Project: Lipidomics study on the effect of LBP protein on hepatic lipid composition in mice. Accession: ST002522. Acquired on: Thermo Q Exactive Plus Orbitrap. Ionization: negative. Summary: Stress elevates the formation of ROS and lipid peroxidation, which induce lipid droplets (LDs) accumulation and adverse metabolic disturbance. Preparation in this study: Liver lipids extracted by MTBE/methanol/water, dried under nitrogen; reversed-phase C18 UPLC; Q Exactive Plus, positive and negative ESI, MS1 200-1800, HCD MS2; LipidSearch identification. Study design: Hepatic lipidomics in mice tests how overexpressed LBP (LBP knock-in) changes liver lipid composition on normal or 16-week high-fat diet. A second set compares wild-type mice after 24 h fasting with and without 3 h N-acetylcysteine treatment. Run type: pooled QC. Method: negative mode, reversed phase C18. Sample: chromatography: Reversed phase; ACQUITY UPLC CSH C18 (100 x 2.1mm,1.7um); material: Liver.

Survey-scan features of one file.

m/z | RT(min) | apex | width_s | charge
792.7919 | 20.80 | 1.4e5 | 21 | -
682.8114 | 20.80 | 1.1e5 | 36 | -
572.8492 | 20.80 | 1.0e5 | 30 | -
860.7759 | 20.80 | 1.0e5 | 21 | -
656.8110 | 20.80 | 9.3e4 | 26 | -
395.8910 | 20.82 | 1.3e5 | 32 | -
780.8201 | 20.82 | 1.2e5 | 33 | -
546.8360 | 20.82 | 8.9e4 | 23 | -
514.8898 | 20.84 | 8.8e5 | 38 | -
708.8240 | 20.84 | 1.3e5 | 29 | -
796.7945 | 20.84 | 9.3e4 | 30 | -
552.8549 | 20.84 | 8.6e4 | 29 | -
294.9513 | 20.87 | 3.8e5 | 45 | -
728.8073 | 20.87 | 1.2e5 | 27 | -
640.8369 | 20.87 | 1.1e5 | 34 | -
410.8621 | 20.87 | 1.1e5 | 26 | -
724.8068 | 20.87 | 9.9e4 | 26 | -
702.8086 | 20.87 | 9.8e4 | 51 | -
604.8077 | 20.87 | 8.6e4 | 32 | -
536.8190 | 20.87 | 8.4e4 | 32 | -
676.7934 | 20.87 | 8.3e4 | 29 | -
740.7801 | 20.87 | 8.3e4 | 21 | -
712.8337 | 20.89 | 1.6e5 | 40 | -
396.8888 | 20.89 | 1.2e5 | 34 | -
404.9264 | 20.89 | 1.2e5 | 23 | -
556.8765 | 20.89 | 1.0e5 | 41 | -
588.8348 | 20.89 | 8.8e4 | 32 | -
258.9140 | 20.91 | 2.4e5 | 37 | -
660.8202 | 20.91 | 1.6e5 | 36 | -
504.8621 | 20.91 | 1.0e5 | 44 | -
804.5711 | 20.93 | 4.3e5 | 7 | 1
802.5562 | 20.93 | 3.8e5 | 7 | 1
854.5864 | 20.93 | 3.0e5 | 6 | 1
766.5353 | 20.93 | 2.5e5 | 7 | 1
830.5870 | 20.93 | 2.3e5 | 7 | 1
247.8080 | 20.93 | 1.9e5 | 35 | -
878.5872 | 20.93 | 8.8e4 | 4 | -
540.8180 | 20.93 | 8.3e4 | 37 | -
790.5344 | 20.93 | 8.3e4 | 4 | -
226.9641 | 20.96 | 3.7e5 | 51 | -
826.5558 | 20.96 | 1.7e5 | 11 | -
628.8702 | 20.98 | 8.6e4 | 37 | -
560.8830 | 21.05 | 1.0e5 | 88 | -
336.8565 | 21.09 | 2.6e5 | 7 | -
307.8536 | 21.09 | 8.5e4 | 10 | -
802.5564 | 21.14 | 4.1e5 | 6 | -
826.5572 | 21.14 | 2.6e5 | 6 | -
885.5452 | 21.14 | 2.3e5 | 8 | -
850.5561 | 21.14 | 2.2e5 | 7 | -
828.5709 | 21.14 | 1.8e5 | 8 | -
803.5595 | 21.35 | 2.4e5 | 8 | -
762.5033 | 21.35 | 1.7e5 | 11 | -
886.5492 | 21.35 | 1.7e5 | 11 | -
828.5711 | 21.35 | 1.7e5 | 8 | -
738.5039 | 21.35 | 1.5e5 | 7 | -
805.5746 | 21.35 | 1.4e5 | 8 | -
878.5864 | 21.35 | 1.2e5 | 12 | -
802.5566 | 21.46 | 6.3e5 | 6 | 1
826.5563 | 21.46 | 4.1e5 | 6 | -
850.5562 | 21.46 | 3.7e5 | 6 | 1
804.5711 | 21.46 | 3.3e5 | 6 | -
885.5456 | 21.46 | 3.3e5 | 7 | -
766.5351 | 21.46 | 2.5e5 | 6 | -
828.5707 | 21.46 | 2.2e5 | 6 | -
854.5874 | 21.46 | 1.9e5 | 6 | -
762.5040 | 21.46 | 1.8e5 | 4 | 1
738.5044 | 21.46 | 1.3e5 | 6 | -
826.5562 | 21.60 | 7.2e5 | 5 | 1
804.5708 | 21.60 | 6.1e5 | 5 | 1
850.5558 | 21.60 | 5.1e5 | 5 | 1
885.5453 | 21.60 | 4.3e5 | 5 | 1
828.5705 | 21.60 | 3.7e5 | 5 | 1
830.5871 | 21.60 | 3.6e5 | 5 | 1
766.5348 | 21.60 | 3.6e5 | 5 | 1
762.5036 | 21.60 | 3.4e5 | 4 | 1
854.5868 | 21.60 | 3.0e5 | 5 | 1
738.5043 | 21.60 | 1.9e5 | 4 | -
764.5181 | 21.60 | 1.5e5 | 4 | -
249.8060 | 21.69 | 8.3e4 | 19 | -
486.8787 | 21.83 | 8.7e4 | 59 | -
802.5565 | 21.90 | 4.1e5 | 4 | 1
826.5561 | 21.90 | 2.5e5 | 7 | -
885.5454 | 21.90 | 1.9e5 | 7 | -
802.5561 | 22.09 | 1.4e5 | 14 | -
802.5561 | 22.64 | 9.1e4 | 17 | -
225.8955 | 22.66 | 1.6e5 | 8 | -
802.5567 | 23.12 | 1.3e5 | 9 | -
804.5713 | 23.14 | 1.3e5 | 8 | -
802.5561 | 23.78 | 7.2e5 | 6 | -
804.5711 | 23.78 | 6.9e5 | 7 | -
